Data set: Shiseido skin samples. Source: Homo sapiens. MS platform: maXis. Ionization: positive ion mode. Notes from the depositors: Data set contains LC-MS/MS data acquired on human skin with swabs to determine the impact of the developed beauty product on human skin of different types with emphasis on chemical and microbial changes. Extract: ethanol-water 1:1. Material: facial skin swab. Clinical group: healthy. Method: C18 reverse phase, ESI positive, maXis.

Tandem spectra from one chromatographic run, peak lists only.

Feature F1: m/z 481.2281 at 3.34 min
strong (>30%): 233.0709 277.0952 447.2408 458.2277 458.7279
medium (5-30%): 123.0373 163.0284 174.0721 197.0712 207.0525 225.0775 243.1272 251.0803 313.0901 348.1553 348.6567 427.5183 436.2357 436.7189 447.7424 448.2317 450.2435 456.2839 458.4156 462.5487 464.8589 469.3781 479.2878

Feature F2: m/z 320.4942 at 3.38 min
strong (>30%): 85.0641 89.0601 98.0725 151.0407 189.0462 196.0803 207.0542 216.9523 218.9516 227.0704 229.1289 235.0636 240.1132 262.1232 263.9161 277.0974 293.1455 298.9693 303.9756 304.1168 306.1550 313.1575
medium (5-30%): 193.0702 233.0642 259.0771 318.9398

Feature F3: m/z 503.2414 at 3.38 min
strong (>30%): 174.0727 277.0899 436.7199 469.2414 472.2552 480.2407 480.7404
medium (5-30%): 129.0573 145.0147 233.0670 251.0888 265.0745 348.1596 392.6873 413.9794 423.1401 436.2137 437.2022 438.9239 456.4767 458.2275 458.7265 467.9021 469.7533 470.2665 481.2368 486.7686 503.2472

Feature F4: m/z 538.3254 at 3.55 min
strong (>30%): 133.0862 177.1099
medium (5-30%): 87.0415 89.0628 157.0817 177.1693 199.1309 210.8887 219.1506 221.1305 237.1300 243.1546 265.1628 267.8558 327.2078 371.3079 386.4463 397.2253 401.3548 417.8488 428.8625 437.2384 457.2454 470.4807 498.2360 535.2922 536.2488 538.3232

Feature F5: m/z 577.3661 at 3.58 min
strong (>30%): 89.0603 133.0855 177.1126 568.8549 571.3300
medium (5-30%): 113.0606 134.0874 175.0937 188.1039 210.1144 221.1362 232.1262 233.0720 254.1445 265.1633 277.1007 283.1736 284.1817 295.6926 298.1655 327.1945 328.2084 332.8622 435.2184 569.3043 569.3557 571.8323 577.3625

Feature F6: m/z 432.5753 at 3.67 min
strong (>30%): 89.0607 133.0859 177.1113
medium (5-30%): 90.0629 102.0691 124.0802 134.0897 146.0929 155.0992 166.0884 175.0961 178.1162 199.1259 221.1385 239.1481 283.1741 327.1967
weak (<5%): 80.0566 89.0906 117.0923 131.0705 164.1042 195.1209 219.1126 222.1409 265.1638 284.1864 415.2483

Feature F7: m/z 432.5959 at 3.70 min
strong (>30%): 89.0603 133.0854 177.1130
medium (5-30%): 124.0822 131.0712 134.0861 135.0935 144.0739 155.0987 175.1001 221.1366 239.1401 249.1143 283.1731 284.1803 328.8791 354.6722 355.1788 415.2708 422.8936
weak (<5%): 164.1053 183.1039 262.1449 274.8821 322.0637 361.7805 372.2285 417.2617

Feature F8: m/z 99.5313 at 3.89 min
strong (>30%): 99.5330
medium (5-30%): 83.1434

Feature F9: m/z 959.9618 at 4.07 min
strong (>30%): 959.9735
medium (5-30%): 104.0554 167.0790 199.0646 209.0803 279.1306 304.1448 361.1375 431.1238 442.4774 474.2064 493.3052 509.9171 532.7377 575.1809 612.2090 736.4514 742.6849 809.4973 825.4555 855.4150 881.0872 894.2097 911.8841 922.0115 951.9058 955.8884 957.9065

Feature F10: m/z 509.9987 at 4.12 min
strong (>30%): 133.0950 296.2235 321.9305 498.4891 507.5001
medium (5-30%): 87.0348 87.0629 89.0486 89.0589 177.1111 187.0971 225.1606 270.1847 281.9406 284.8661 291.8866 295.8939 341.9270 342.9282 381.1665 381.1937 411.0706 461.7458 467.2491 472.9940 480.5403 498.9923 507.9903

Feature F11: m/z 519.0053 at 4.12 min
strong (>30%): 89.0593 133.0852 498.4900 507.5040
medium (5-30%): 103.0530 161.1201 168.1104 189.1149 195.1239 197.0543 221.1373 222.0756 239.1576 305.9070 403.0829 430.9709 441.2625 447.2292 461.2562 463.1488 493.2546 495.1111 498.9912 500.9863 501.1922 501.3099 507.5859 517.3495

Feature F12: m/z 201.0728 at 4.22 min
strong (>30%): 201.0735
medium (5-30%): 81.0738 172.0603 182.9872 184.9643 194.9941

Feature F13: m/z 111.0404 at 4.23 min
strong (>30%): 88.0210 100.9728
medium (5-30%): 99.0830

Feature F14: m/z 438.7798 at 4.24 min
strong (>30%): 103.0764 104.0791 133.0872 147.1004 161.1202 191.1270 196.1173 218.8562 221.1429 253.1655 265.1807 275.1219 293.0154 295.8547 311.2050 315.2260 332.8483 334.0557 340.8573 343.2656 373.3271 390.8670 393.1743 399.2733 407.2219 408.8535 423.3566 427.8472

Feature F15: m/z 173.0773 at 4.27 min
strong (>30%): 173.0805
medium (5-30%): 149.0103 155.9871
weak (<5%): 167.9529

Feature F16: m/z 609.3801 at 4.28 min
strong (>30%): 609.3834
medium (5-30%): 89.0619 89.1049 221.1325 254.0315 277.0991 429.2048 464.2771 468.3177 491.6694 564.9813 607.8792
weak (<5%): 129.0208 147.1009 168.9923 189.0432 196.1097 223.0865 270.0540 314.8844 320.1895 500.7647 523.8585 530.2853 533.7672 584.8117 589.8647 595.9681

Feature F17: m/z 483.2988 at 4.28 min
strong (>30%): 89.0779 103.0759 117.0886 121.0881 122.0801 133.0923 143.1156 147.1066 177.1136 191.1413 214.1001 231.1437 283.1748 321.1197 410.8395 426.8347 450.8586
medium (5-30%): 133.0639 174.0754 183.1195 252.0991 261.1573 293.0873 315.0723 397.2416 418.8063 446.8642 464.8863

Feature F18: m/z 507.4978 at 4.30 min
strong (>30%): 133.0858 498.5044 507.4973
medium (5-30%): 104.0742 147.1005 157.1287 164.9634 177.1113 186.1233 218.0948 239.1404 245.0620 248.9208 249.1696 251.0787 262.1257 273.8999 301.8231 342.9178 388.1456 431.9510 451.2452 475.1605 475.9168 497.1719 504.3150 504.8073 505.3032

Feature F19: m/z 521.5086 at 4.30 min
strong (>30%): 498.4938 507.5012
medium (5-30%): 89.0604 103.0705 134.0890 177.1165 221.9500 249.0181 292.8737 295.1477 303.1229 341.9542 356.8845 364.1704 392.7074 406.2009 437.3538 445.0055 456.1480 491.5650 499.9937 508.0035 509.9828 510.4893 510.9900 518.4823 518.7139 518.7927

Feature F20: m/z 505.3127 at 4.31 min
strong (>30%): 103.0756 104.0806 133.0854 230.9293 238.9572 291.1042 298.1449 334.1915 343.1786 364.9242 447.2503 459.3011
medium (5-30%): 117.0942 134.0953 199.0873 233.0548 233.2132 249.0518 300.1840 321.9024 329.0083 345.2355 360.8641 370.8748 386.3097 390.8530 416.7689 453.8407

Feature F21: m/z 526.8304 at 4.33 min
strong (>30%): 103.0767 117.0775 144.0729 147.1013 147.1322 161.1259 167.0764 171.1056 202.1186 214.2453 247.0943 262.1234 263.8227 297.1878 315.1518 336.1378 373.2682 385.4737 429.8429 433.2505 436.8181 454.0113 478.3486 494.7195 498.4967 507.4952 509.8469 526.8315

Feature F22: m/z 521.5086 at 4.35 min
strong (>30%): 498.4906 507.4954 507.9955
medium (5-30%): 89.0591 95.0087 117.0880 119.0113 172.0128 232.0700 247.8813 264.7264 279.1876 289.1508 321.9271 330.9620 333.0185 334.9832 351.0492 399.7809 408.0823 428.8598 434.2961 456.8785 493.0074 495.8015 499.0159 506.1750 516.5176

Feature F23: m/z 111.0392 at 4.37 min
strong (>30%): 74.9783 88.0248 97.0305
medium (5-30%): 87.0038

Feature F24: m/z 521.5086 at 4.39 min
strong (>30%): 498.4965 507.5003 519.3338
medium (5-30%): 89.0618 110.0925 117.0879 122.0808 133.0842 133.1245 166.0238 224.0144 247.9973 248.9110 266.1965 341.9350 352.7725 385.2293 397.8883 433.9527 451.9910 493.2567 499.0020 499.0552 508.0050 510.4896 515.1114 518.3794 519.0339

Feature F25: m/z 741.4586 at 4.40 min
strong (>30%): 741.4661
medium (5-30%): 187.9748 197.0825 229.0482 238.1249 281.8936 289.0947 404.8423 432.2061 517.7164 552.7306 558.1677 580.0927 609.1209 611.1299 612.0265 612.2786 628.7114 644.8118 653.1587 661.6548 683.2983 692.3882 693.2122 704.3635 718.3726 719.7872
weak (<5%): 626.3023

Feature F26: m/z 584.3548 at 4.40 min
strong (>30%): 97.0843 103.0758 121.0835 133.0805 207.1463 322.1387 438.8433 452.2091 496.1721
medium (5-30%): 109.0642 218.1104 227.1758 235.1519 251.0057 281.1845 349.2179 383.2346 384.0340 396.1947 406.8885 437.8449 462.2820 471.3629 479.4488 512.0829 524.3256 549.0381 581.0135

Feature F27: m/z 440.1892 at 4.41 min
strong (>30%): 440.1882
medium (5-30%): 170.9984 186.9901 213.0033 214.9857 215.1422 217.1628 232.9950 244.9960 256.9939 260.9868 275.0064 306.9991 311.0235 349.0169 367.0196 368.0204 407.3340 431.1769
weak (<5%): 95.0858 103.0738 189.0073 263.1606 276.0121 309.1640 312.2533 369.2429 431.7023

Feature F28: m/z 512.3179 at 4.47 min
strong (>30%): 103.0758 117.0907 147.1020 507.5130
medium (5-30%): 89.0752 133.0842 161.1312 173.1305 177.1104 178.1166 191.1250 195.1207 199.0913 264.1844 269.1606 297.6825 321.9323 338.8789 379.1974 388.3427 409.8490 419.6757 455.2939 498.4927 501.7518 507.2939 508.0066 510.3544

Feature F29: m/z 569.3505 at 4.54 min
strong (>30%): 103.0747 117.0897 133.0839 147.0992 177.1067 239.1374 280.9374 341.2229 465.1579
medium (5-30%): 101.0623 118.1172 151.0859 178.1105 179.1321 191.1231 217.1205 224.1523 253.1536 260.1597 273.1802 340.1539 383.7132 447.0332 468.2917 511.6621 513.7449 530.9390 567.8024

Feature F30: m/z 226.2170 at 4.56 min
strong (>30%): 83.0854 143.1130 163.0046 206.9779

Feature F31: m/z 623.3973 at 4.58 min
strong (>30%): 623.3992
medium (5-30%): 103.0765 204.1332 247.9311 540.0064
weak (<5%): 119.0952 133.0856 155.1048 162.1100 212.1405 227.9259 229.9249 235.1572 302.2701 311.1777 369.3906 376.2224 392.4050 414.9757 424.2974 454.1459 506.8068 520.2644 531.9452 545.3623 607.4362 621.3622 621.5880

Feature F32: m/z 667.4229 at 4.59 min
strong (>30%): 667.4239
medium (5-30%): 665.9193
weak (<5%): 103.0797 117.0905 118.0923 133.1001 147.1093 161.1140 165.1962 226.0344 259.1768 264.1603 265.8768 301.1993 311.2368 343.2080 355.1169 363.2030 426.3701 472.2672 478.3667 534.4103 540.4660 608.3372 628.3521 663.9383 665.3877 665.8841

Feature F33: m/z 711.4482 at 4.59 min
strong (>30%): 711.4487
weak (<5%): 102.0673 147.0997 148.1051 152.0772 161.1160 191.1239 227.1694 235.1523 250.1693 285.1346 343.8314 359.0764 362.8686 386.9144 426.9121 433.2327 435.1480 456.1812 463.8241 494.7785 531.3002 547.7812 653.4163 660.3437 669.1168 695.1630 708.4982

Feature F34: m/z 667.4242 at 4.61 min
strong (>30%): 667.4240
medium (5-30%): 161.1135
weak (<5%): 133.0887 175.0958 177.0410 189.0158 190.1109 251.1756 254.8197 297.1846 331.1790 332.1434 391.2265 464.3242 466.8833 475.3014 487.3191 501.8045 503.5956 612.7254 616.7444 618.2086 624.7562 630.3875 632.3527 647.3950 649.2238 665.9106

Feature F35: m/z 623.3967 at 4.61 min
strong (>30%): 623.3977
medium (5-30%): 147.1033 373.9383 384.3262 606.7902
weak (<5%): 163.0691 163.1452 229.9312 243.1165 266.1816 269.9287 274.9279 297.8965 332.8687 352.8666 380.8520 392.8826 399.8610 401.9975 446.2682 447.0976 455.9981 471.7903 506.2809 540.0129 571.0807 605.4276 621.8595

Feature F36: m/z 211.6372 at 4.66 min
strong (>30%): 129.0625 193.9444 209.1343
medium (5-30%): 98.9699 116.1059 134.0146 146.9050 176.9830 200.1302

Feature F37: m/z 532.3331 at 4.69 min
strong (>30%): 103.0760 117.0899 133.0865 147.1025 161.1152 177.1102
medium (5-30%): 89.0592 131.1051 202.1227 205.1382 218.1515 260.1572 348.8773 369.3735 381.2498 395.4752 404.7797 419.8347 447.2581 448.8258 491.9807 498.9909 500.3005 502.4365 505.2966 507.5023 507.8304 519.5131

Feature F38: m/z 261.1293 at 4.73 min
strong (>30%): 261.1304
medium (5-30%): 157.0479 207.0547 223.9355 224.9327

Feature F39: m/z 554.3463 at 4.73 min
strong (>30%): 103.0733 117.0924 194.1319 221.1248 526.7843
medium (5-30%): 89.0621 147.1015 155.0668 165.1246 169.0877 175.0926 192.1306 207.0562 237.1714 242.1598 245.1320 263.1664 280.2136 323.2066 331.1117 336.1828 381.3490 424.1837 429.2639 467.3005 486.3315 506.7997 536.3813

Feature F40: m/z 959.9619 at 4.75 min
strong (>30%): 959.9695
medium (5-30%): 195.0618 311.1606 344.8462 352.2491 353.2639 367.1196 369.1246 374.2299 451.4865 511.1404 586.3904 605.9289 729.7927 760.2086 763.9013 772.0272 777.3419 788.7817 805.3272 816.1211 824.6931 841.8034 848.8591 849.7605 879.0023 899.7016 953.5483

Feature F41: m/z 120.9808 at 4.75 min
strong (>30%): 84.9597 102.9678 120.9811
medium (5-30%): 85.9604

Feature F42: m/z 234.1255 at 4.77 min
strong (>30%): 121.9909 163.0406 168.9199 169.0433 192.1069 206.0332 208.1694 217.0213 223.9247
medium (5-30%): 203.2067 225.9784

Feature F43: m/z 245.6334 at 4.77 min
strong (>30%): 99.1160 215.1292 225.1140 234.1311 243.1271
medium (5-30%): 117.1298

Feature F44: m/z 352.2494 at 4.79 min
strong (>30%): 352.2498
medium (5-30%): 186.0614 205.2438 217.1250 226.2230 277.0858 290.1960 296.8623 305.3757 306.0571 314.2039 329.8899 350.1865
weak (<5%): 301.1154

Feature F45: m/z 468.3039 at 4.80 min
strong (>30%): 133.0861 468.3017
medium (5-30%): 85.0668 103.0757 147.1000 159.1025 177.1107 199.1197 245.1419 250.8480 269.1427 287.6940 309.2518 316.9389 319.1117 331.2932 337.2416 357.8156 380.1808 395.8402 407.2180 410.8226 437.2213 440.3088 443.1989 449.8972 453.3074 465.8556

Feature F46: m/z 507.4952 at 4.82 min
strong (>30%): 89.0888 163.0709 204.9466 248.9984 256.8772 259.0466 268.1786 330.8986 339.2003 346.8601 363.9369 397.7652 418.8750 429.3452 433.3605 434.2385 451.4982 457.4444 465.3030 479.2647 489.1296 490.8028 494.0064 498.4958 501.5158 505.2997 505.8356 507.5004

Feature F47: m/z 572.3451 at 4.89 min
strong (>30%): 572.3425
medium (5-30%): 103.0739 117.0903 118.0928 133.0864 147.0997 569.8378 569.8721
weak (<5%): 89.0613 177.1062 177.1593 187.1119 192.1337 209.1231 219.1656 223.1505 230.1465 235.1517 271.9254 297.6759 304.1769 407.9937 434.7265 452.2824 486.4867 569.3298 570.3379 570.3719

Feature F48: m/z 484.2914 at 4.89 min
strong (>30%): 103.0743 484.2901
medium (5-30%): 89.0606 117.0919 131.1069 133.0859 147.1032 161.1257 175.1308 177.1109 246.1477 257.0558 301.1589 382.8284 464.8737 481.2692 482.3112
weak (<5%): 102.0918 143.0900 148.0945 165.0980 178.1122 232.9363 241.1397 275.1736 329.1300 425.9491 479.2802

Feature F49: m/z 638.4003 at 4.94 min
strong (>30%): 80.9477 89.0685 103.0764 131.1031 133.0831 175.1295 177.1284 231.1465 335.8787 341.2477 469.8067 505.0797 546.9739 587.4387 597.8560 599.2513 610.3764 622.7590 635.3976 636.0707 636.2784
medium (5-30%): 145.1185 147.0988 161.1012 287.1626 435.1582 492.0597 635.9178

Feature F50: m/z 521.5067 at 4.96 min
strong (>30%): 498.4974 507.4980 519.3314
medium (5-30%): 189.0402 191.0918 191.1194 236.9601 245.9340 263.1833 278.9724 307.8550 326.8700 339.9601 344.8360 348.9809 370.8083 374.8157 395.4775 430.8650 442.4874 442.7869 442.8479 457.2702 503.4149 507.9836 508.4974 517.0375 518.2921

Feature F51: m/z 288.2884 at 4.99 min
strong (>30%): 288.2848
medium (5-30%): 102.0903 107.0714 159.0343 183.0040 198.1181 209.0996 224.8931 229.1208 230.9342 261.9171 264.9151 270.2816 286.2761
weak (<5%): 93.0710
